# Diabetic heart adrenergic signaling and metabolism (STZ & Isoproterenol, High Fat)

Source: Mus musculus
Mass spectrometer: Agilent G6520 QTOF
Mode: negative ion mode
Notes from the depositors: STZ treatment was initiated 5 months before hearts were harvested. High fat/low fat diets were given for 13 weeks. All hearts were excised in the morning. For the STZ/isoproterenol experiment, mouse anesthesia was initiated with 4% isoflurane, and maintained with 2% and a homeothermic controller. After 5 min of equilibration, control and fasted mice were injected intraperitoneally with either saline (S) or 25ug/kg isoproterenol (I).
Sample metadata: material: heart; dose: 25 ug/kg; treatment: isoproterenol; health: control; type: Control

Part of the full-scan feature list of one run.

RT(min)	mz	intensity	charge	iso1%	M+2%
30.72	814.511	1.1e3	-	-	-
30.74	769.490	1.5e3	-	-	-
30.74	465.109	1.4e3	1	31	-
30.74	289.045	1.0e3	-	-	-
30.75	280.221	9.5e2	-	-	-
30.79	257.913	9.8e2	-	-	-
30.82	592.546	8.3e2	-	-	-
30.82	208.061	8.3e2	-	-	-
30.84	740.484	8.4e2	-	-	-
30.85	847.541	1.1e3	-	-	-
30.85	636.188	8.5e2	-	-	-
30.87	745.484	9.0e2	-	-	-
30.87	901.543	8.8e2	-	-	-
30.89	247.036	1.0e3	-	-	-
30.89	885.517	9.7e2	-	-	-
30.90	479.158	8.4e2	-	-	-
30.94	776.524	1.1e3	-	-	-
30.95	407.142	9.5e2	-	-	-
30.97	173.949	8.2e2	-	-	-
31.00	899.536	4.0e3	-	-	-
31.00	289.043	9.7e2	-	-	-
31.02	770.505	1.6e3	1	64	-
31.02	706.456	8.6e2	-	-	-
31.03	256.224	1.4e3	-	-	-
31.03	805.462	1.2e3	-	-	-
31.08	769.503	2.0e3	-	-	-
31.08	776.518	1.3e3	-	-	-
31.08	695.436	8.1e2	-	-	-
31.10	695.439	1.0e3	-	-	-
31.12	285.086	1.2e3	-	-	-
31.13	900.540	2.2e3	-	-	-
31.15	259.911	8.1e2	-	-	-
31.17	673.457	3.1e3	1	45	-
31.18	739.485	3.6e3	-	-	-
31.18	938.975	9.9e2	-	-	-
31.20	808.548	1.2e3	-	-	-
31.23	701.477	8.8e2	-	-	-
31.23	809.533	8.0e2	-	-	-
31.27	758.542	2.7e3	-	-	-
31.27	809.552	8.5e2	-	-	-
31.27	1024.336	8.4e2	-	-	-
31.28	289.044	1.1e3	-	-	-
31.30	699.473	3.6e3	-	-	-
31.30	830.472	1.1e3	-	-	-
31.30	232.913	9.6e2	-	-	-
31.32	732.513	1.7e3	-	-	-
31.33	832.541	1.1e3	-	-	-
31.42	873.558	9.9e2	-	-	-
31.42	309.209	8.8e2	-	-	-
31.45	700.480	2.1e3	-	-	-
31.45	849.522	1.6e3	1	41	-
31.45	728.499	1.0e3	-	-	-
31.45	629.527	8.3e2	-	-	-
31.47	759.543	1.3e3	-	-	-
31.47	208.061	8.7e2	-	-	-
31.47	407.139	8.6e2	-	-	-
31.48	834.502	1.0e3	-	-	-
31.48	728.505	9.6e2	1	53	-
31.48	253.205	9.2e2	-	-	-
31.50	777.494	9.4e2	-	-	-
31.50	1121.982	8.0e2	-	-	-
31.52	768.504	3.6e3	-	-	-
31.52	793.548	2.0e3	-	-	-
31.53	787.503	2.9e3	-	-	-
31.55	824.517	1.3e3	-	-	-
31.57	275.095	9.0e2	-	-	-
31.57	1187.710	8.4e2	-	-	-
31.58	124.001	8.3e2	-	-	-
31.60	285.086	1.1e3	-	-	-
31.60	658.548	9.4e2	-	-	-
31.63	257.912	8.4e2	-	-	-
31.65	176.036	1.7e3	-	-	-
31.65	824.511	1.3e3	1	48	-
31.65	771.503	9.7e2	-	-	-
31.65	834.517	8.2e2	-	-	-
31.66	792.545	3.5e3	-	-	-
31.66	819.561	3.5e3	-	-	-
31.66	728.505	1.2e3	1	56	-
31.68	620.576	8.4e2	-	-	-
31.71	327.219	1.8e3	-	-	-
31.71	247.036	1.0e3	-	-	-
31.71	823.544	8.7e2	-	-	-
31.73	796.522	4.1e3	-	-	-
31.73	406.142	2.5e3	-	-	-
31.73	805.452	1.2e3	-	-	-
31.73	407.140	9.6e2	-	-	-
31.73	1025.329	9.2e2	-	-	-
31.73	727.518	8.5e2	-	-	-
31.73	832.510	8.2e2	-	-	-
31.75	744.529	1.1e3	-	-	-
31.76	670.559	7.9e2	-	-	-
31.78	797.522	1.5e3	-	-	-
31.78	824.516	1.3e3	-	-	-
31.80	329.237	8.5e2	-	-	-
31.81	407.142	1.0e3	-	-	-
31.81	479.154	8.3e2	-	-	-
31.83	282.239	9.8e2	-	-	-
31.85	1023.327	1.3e3	1	90	-
31.85	256.224	1.2e3	-	-	-
31.85	289.046	1.0e3	-	-	-
31.85	247.031	9.7e2	-	-	-
31.86	733.503	8.0e2	1	40	-
31.88	804.450	2.3e3	-	-	-
31.91	766.503	2.5e3	-	-	-
31.95	830.464	1.6e3	-	-	-
31.95	289.044	8.8e2	-	-	-
31.95	760.533	7.9e2	-	-	-
31.98	848.524	2.9e3	-	-	-
31.98	1025.331	1.1e3	-	-	-
31.98	864.527	9.1e2	-	-	-
32.01	763.480	1.0e3	-	-	-
32.01	284.255	8.4e2	-	-	-
32.03	465.110	1.4e3	1	39	-
32.03	303.219	1.0e3	-	-	-
32.05	864.541	8.8e2	-	-	-
32.05	120.031	8.7e2	-	-	-
32.05	658.538	8.2e2	-	-	-
32.05	275.092	8.0e2	-	-	-
32.08	247.037	9.5e2	-	-	-
32.08	834.500	8.6e2	-	-	-
32.08	391.269	8.0e2	-	-	-
32.11	592.344	9.2e2	-	-	-
32.11	823.530	9.2e2	-	-	-
32.13	701.479	1.1e3	-	-	-
32.15	759.545	1.3e3	-	-	-
32.16	873.566	9.5e2	-	-	-
32.16	751.503	9.0e2	1	59	-
32.18	329.241	8.5e2	-	-	-
32.20	285.087	1.3e3	-	-	-
32.20	724.475	9.6e2	-	-	-
32.21	965.970	1.3e3	-	-	-
32.21	732.496	1.3e3	-	-	-
32.21	253.205	1.1e3	-	-	-
32.21	831.468	9.2e2	-	-	-
32.23	789.502	1.1e3	-	-	-
32.23	832.471	8.6e2	1	51	-
32.26	232.991	8.8e2	-	-	-
32.28	248.962	1.2e3	-	-	-
32.28	751.494	9.5e2	-	-	-
32.28	702.480	9.0e2	-	-	-
32.28	675.460	8.0e2	-	-	-
32.29	824.523	1.0e3	-	-	-
32.29	834.523	8.4e2	-	-	-
32.38	938.966	9.8e2	-	-	-
32.38	716.488	9.4e2	-	-	-
32.38	745.473	9.0e2	-	-	-
32.38	668.547	8.4e2	-	-	-
32.39	232.988	8.1e2	-	-	-
32.41	741.499	3.5e3	1	35	-
32.41	823.543	1.1e3	-	-	-
32.41	738.467	9.2e2	-	-	-
32.41	798.491	8.4e2	1	46	-
32.41	177.033	8.1e2	-	-	-
32.43	257.912	8.0e2	-	-	-
32.44	755.462	1.1e3	-	-	-
32.48	778.508	2.5e3	-	-	-
32.48	442.118	1.1e3	-	-	-
32.48	798.504	8.3e2	-	-	-
32.48	781.477	8.2e2	-	-	-
32.49	592.546	1.4e3	-	-	-
32.49	834.508	8.6e2	-	-	-
32.51	732.493	1.3e3	-	-	-
32.51	832.474	7.9e2	-	-	-
32.56	808.549	2.3e3	-	-	-
32.56	841.546	1.1e3	-	-	-
32.58	329.237	1.2e3	-	-	-
32.58	802.514	1.1e3	1	58	-
32.58	253.206	9.5e2	-	-	-
32.63	479.158	1.0e3	-	-	-
32.64	873.562	1.4e3	-	-	-
32.64	809.550	1.3e3	-	-	-
32.64	727.511	9.3e2	-	-	-
32.66	247.033	1.2e3	-	-	-
32.66	797.520	1.0e3	-	-	-
32.68	755.464	1.2e3	-	-	-
32.68	198.943	1.0e3	-	-	-
32.68	711.915	8.4e2	-	-	-
32.68	407.140	7.9e2	-	-	-
32.68	612.490	7.9e2	-	-	-
32.71	248.962	1.3e3	-	-	-
32.73	759.531	1.0e3	-	-	-
32.73	728.514	1.0e3	-	-	-
32.74	146.020	1.2e3	-	-	-
32.74	834.522	9.4e2	-	-	-
32.74	465.117	9.4e2	-	-	-
32.74	289.044	8.4e2	-	-	-
32.76	247.036	1.1e3	-	-	-
32.76	745.461	9.9e2	-	-	-
32.76	232.990	8.0e2	-	-	-
32.78	872.559	3.7e3	-	-	-
32.78	842.539	7.9e2	-	-	-
32.79	785.553	8.2e2	-	-	-
32.79	763.481	7.9e2	-	-	-
32.81	271.088	8.0e2	-	-	-
32.83	758.527	1.6e3	-	-	-
32.84	897.574	2.2e3	-	-	-
32.84	465.112	1.2e3	1	36	-
32.84	842.533	8.1e2	-	-	-
32.86	814.514	8.7e2	-	-	-
32.88	788.506	1.1e3	-	-	-
32.88	781.469	1.1e3	-	-	-
32.88	841.550	8.9e2	-	-	-
32.91	658.544	9.8e2	-	-	-
32.92	724.487	2.0e3	-	-	-
32.92	867.553	8.0e2	-	-	-
32.94	770.527	1.1e3	-	-	-
32.97	136.928	9.2e2	-	-	-
32.99	752.511	8.8e2	-	-	-
32.99	289.048	8.6e2	-	-	-
32.99	842.534	8.3e2	-	-	-
33.01	840.542	1.9e3	-	-	-
33.01	329.235	1.4e3	-	-	-
33.01	612.492	8.6e2	1	37	-
33.04	592.339	8.2e2	-	-	-
33.06	995.976	1.2e3	-	-	-
33.06	325.017	8.5e2	-	-	-
33.07	751.508	1.3e3	-	-	-
33.07	758.513	1.3e3	-	-	-
33.07	727.515	1.1e3	-	-	-
33.07	232.911	8.0e2	-	-	-
33.09	442.116	1.1e3	-	-	-
33.09	762.493	8.3e2	-	-	-
33.12	895.591	1.6e3	-	-	-
33.14	849.549	1.1e3	-	-	-
33.14	232.989	8.2e2	-	-	-
33.16	177.031	8.3e2	-	-	-
33.16	802.530	8.2e2	-	-	-
33.16	683.564	7.9e2	-	-	-
33.16	316.865	7.9e2	-	-	-
33.17	636.189	1.0e3	-	-	-
33.17	898.576	9.7e2	-	-	-
33.17	788.511	9.7e2	-	-	-
33.19	813.518	2.4e3	-	-	-
33.19	637.179	8.5e2	-	-	-
33.21	886.523	1.6e3	-	-	-
33.22	796.519	9.4e2	-	-	-
33.24	754.510	1.3e3	-	-	-
33.24	873.576	1.1e3	-	-	-
33.24	814.520	9.5e2	-	-	-
33.24	781.481	8.6e2	-	-	-
33.26	329.236	1.1e3	-	-	-
33.27	817.548	1.5e3	-	-	-
33.27	257.909	8.2e2	-	-	-
33.29	809.548	8.3e2	-	-	-
33.31	848.560	3.2e3	-	-	-
33.32	836.515	3.0e3	1	70	-
33.32	233.033	9.0e2	-	-	-
33.36	849.564	1.0e3	-	-	-
33.37	885.521	2.8e3	-	-	-
33.37	959.943	1.4e3	-	-	-
33.37	208.061	8.7e2	-	-	-
33.37	728.515	7.9e2	-	-	-
33.39	700.500	1.3e3	-	-	-
33.39	285.087	1.1e3	-	-	-
33.39	958.208	9.7e2	-	-	-
33.39	391.267	8.3e2	-	-	-
33.41	289.047	9.4e2	-	-	-
33.41	781.491	8.1e2	-	-	-
33.42	841.520	8.9e2	-	-	-
33.44	675.481	9.2e2	-	-	-
33.46	703.471	1.1e3	-	-	-
33.47	726.506	3.9e3	1	38	-
33.47	785.559	1.9e3	-	-	-
33.49	770.540	1.6e3	1	52	-
33.51	777.528	8.6e2	-	-	-
33.52	849.566	1.0e3	-	-	-
33.52	282.238	9.6e2	-	-	-
33.54	840.516	1.4e3	-	-	-
33.54	824.531	1.1e3	-	-	-
33.54	880.547	8.1e2	-	-	-
33.55	784.555	3.1e3	-	-	-
33.55	865.546	1.2e3	-	-	-
33.57	592.343	9.3e2	-	-	-
33.57	755.510	8.1e2	-	-	-
33.59	721.455	1.5e3	-	-	-
33.59	754.517	1.3e3	-	-	-
33.59	684.570	1.1e3	-	-	-
33.59	120.031	8.3e2	-	-	-
33.62	823.540	2.1e3	-	-	-
33.62	842.526	1.3e3	1	45	-
33.62	786.514	9.1e2	-	-	-
33.62	771.553	8.5e2	-	-	-
33.64	780.539	1.1e3	-	-	-
33.64	938.968	8.7e2	-	-	-
33.65	232.990	1.1e3	-	-	-
33.65	391.273	9.5e2	-	-	-
33.65	834.511	8.9e2	-	-	-
33.67	864.543	2.8e3	-	-	-
33.67	592.542	1.1e3	-	-	-
33.69	863.536	3.0e3	-	-	-
33.69	700.500	1.4e3	-	-	-
33.69	702.483	1.2e3	-	-	-
33.69	289.043	8.8e2	-	-	-
33.72	882.548	1.4e3	-	-	-
33.72	894.589	1.1e3	-	-	-
33.74	866.537	2.1e3	1	58	-
33.75	758.491	1.1e3	-	-	-
33.77	681.555	1.1e3	-	-	-
33.80	655.540	1.0e3	-	-	-
33.82	700.513	1.4e3	-	-	-
33.82	878.557	9.4e2	-	-	-
33.82	861.524	8.6e2	-	-	-
33.82	669.555	8.0e2	-	-	-
33.85	701.474	2.1e3	-	-	-
33.85	747.483	9.8e2	-	-	-
33.87	762.498	1.4e3	-	-	-
33.87	465.111	8.8e2	-	-	-
33.87	878.567	8.1e2	-	-	-
33.89	325.016	1.0e3	-	-	-
33.89	907.593	9.2e2	-	-	-
33.89	685.575	8.4e2	-	-	-
33.90	890.547	1.1e3	-	-	-
33.90	592.342	1.0e3	-	-	-
33.92	775.512	1.3e3	-	-	-
33.92	868.558	1.3e3	-	-	-
33.92	883.554	9.6e2	-	-	-
33.92	683.553	9.3e2	-	-	-
33.92	728.529	9.3e2	-	-	-
33.92	880.561	8.0e2	1	59	-
33.94	727.511	1.2e3	-	-	-
33.94	637.186	1.0e3	-	-	-
33.94	884.549	9.7e2	-	-	-
33.94	406.146	9.7e2	-	-	-
33.94	802.558	8.9e2	-	-	-
33.94	779.537	7.9e2	-	-	-
33.95	906.591	1.5e3	-	-	-
33.95	289.046	9.4e2	-	-	-
33.97	727.521	1.2e3	-	-	-
34.00	654.532	2.2e3	-	-	-
34.02	908.574	1.9e3	-	-	-
34.02	913.553	1.5e3	-	-	-
34.02	657.551	1.5e3	-	-	-
34.04	325.021	9.1e2	-	-	-
34.04	805.555	8.4e2	-	-	-
34.05	884.554	8.4e2	-	-	-
34.07	211.068	1.1e3	-	-	-
34.09	442.118	1.5e3	-	-	-
34.09	703.474	1.1e3	-	-	-
34.09	914.555	9.3e2	-	-	-
34.10	848.549	1.9e3	1	45	-
34.10	862.531	8.8e2	-	-	-
34.10	275.093	8.0e2	-	-	-
34.10	867.543	7.9e2	-	-	-
34.12	882.554	1.5e3	-	-	-
34.12	247.033	1.3e3	-	-	-
34.17	684.575	1.6e3	-	-	-
34.17	753.502	8.7e2	-	-	-
34.20	671.566	9.6e2	-	-	-
34.20	265.136	8.2e2	-	-	-
34.20	885.539	8.0e2	-	-	-
34.20	327.217	7.9e2	-	-	-
34.22	909.576	1.1e3	-	-	-
34.23	422.215	9.9e2	-	-	-
34.23	817.540	9.5e2	-	-	-
34.25	727.518	1.2e3	-	-	-
34.25	592.347	1.1e3	-	-	-
34.25	465.111	1.0e3	-	-	-
34.28	821.567	1.8e3	-	-	-
34.28	806.558	1.5e3	-	-	-
34.28	808.534	9.1e2	-	-	-
34.28	823.563	8.1e2	-	-	-
34.30	907.600	8.9e2	-	-	-
34.32	676.496	1.0e3	-	-	-
34.33	669.555	8.7e2	-	-	-
34.33	938.970	8.1e2	-	-	-
34.35	391.272	8.6e2	-	-	-
34.38	751.506	1.4e3	-	-	-
34.38	754.515	8.7e2	-	-	-
34.38	249.026	8.5e2	-	-	-
34.40	834.518	1.2e3	-	-	-
34.40	280.972	8.7e2	-	-	-
34.42	849.494	9.9e2	-	-	-
34.43	232.992	9.9e2	-	-	-
34.45	784.548	7.9e2	-	-	-
34.47	850.494	1.0e3	-	-	-
34.48	325.022	9.7e2	-	-	-
34.48	282.237	9.2e2	-	-	-
34.50	285.087	1.1e3	-	-	-
34.50	391.274	9.3e2	-	-	-
34.53	727.518	1.1e3	-	-	-
34.62	465.108	1.1e3	-	-	-
34.62	817.537	1.0e3	-	-	-
34.63	701.488	1.3e3	-	-	-
34.63	257.911	8.7e2	-	-	-
34.63	864.530	7.9e2	-	-	-
34.68	848.497	2.2e3	-	-	-
34.68	834.542	1.0e3	-	-	-
34.68	327.217	9.9e2	-	-	-
34.70	848.474	2.0e3	-	-	-
34.70	683.560	1.3e3	-	-	-
34.75	874.523	7.9e2	-	-	-
34.83	285.089	9.3e2	-	-	-
34.83	874.536	8.1e2	-	-	-
34.93	776.520	1.2e3	-	-	-
